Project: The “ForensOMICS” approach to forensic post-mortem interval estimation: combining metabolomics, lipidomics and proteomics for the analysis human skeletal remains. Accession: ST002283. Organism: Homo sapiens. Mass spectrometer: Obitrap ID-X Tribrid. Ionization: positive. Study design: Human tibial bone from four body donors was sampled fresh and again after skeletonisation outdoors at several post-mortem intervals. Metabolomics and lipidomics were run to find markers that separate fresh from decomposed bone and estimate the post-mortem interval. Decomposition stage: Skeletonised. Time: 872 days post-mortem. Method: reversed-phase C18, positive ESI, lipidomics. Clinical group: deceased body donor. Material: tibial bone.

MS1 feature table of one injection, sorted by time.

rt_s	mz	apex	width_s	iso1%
450	469.3613	8.1e5	41	-
450	854.7051	7.7e5	26	-
450	724.5721	7.7e5	9	-
450	601.4704	6.7e5	5	-
450	596.5097	6.6e5	29	-
450	967.6620	5.7e5	3	-
450	853.6560	7.0e5	9	-
451	607.4294	1.6e6	5	-
451	578.0783	1.5e6	43	-
451	708.5771	1.2e6	11	-
451	638.9728	1.1e6	14	-
451	636.4460	1.1e6	46	-
451	1051.8565	1.0e6	10	-
451	628.4991	9.9e5	18	-
451	793.6367	8.3e5	22	-
451	848.6969	7.4e5	29	-
451	668.9834	7.1e5	9	-
451	452.3586	6.0e5	8	-
451	856.6819	5.7e5	7	-
452	783.6375	2.6e6	5	-
452	826.6370	1.3e6	8	-
452	984.7468	1.0e6	11	-
452	849.6981	8.6e5	30	-
452	493.6509	8.3e5	5	-
452	540.4106	7.9e5	49	-
452	930.7660	7.7e5	5	-
452	713.0095	7.3e5	6	-
452	736.6086	6.4e5	8	-
452	889.6741	5.7e5	5	-
452	879.6712	5.7e5	7	-
452	850.6757	2.5e6	16	75
452	509.6991	8.9e5	11	-
453	1023.8250	1.9e6	16	-
453	921.6836	1.8e6	25	-
453	780.5988	1.3e6	5	56
453	549.0625	1.2e6	12	-
453	824.6226	1.0e6	7	-
453	636.7801	1.0e6	39	-
453	768.6335	9.7e5	25	64
453	827.5989	7.9e5	13	-
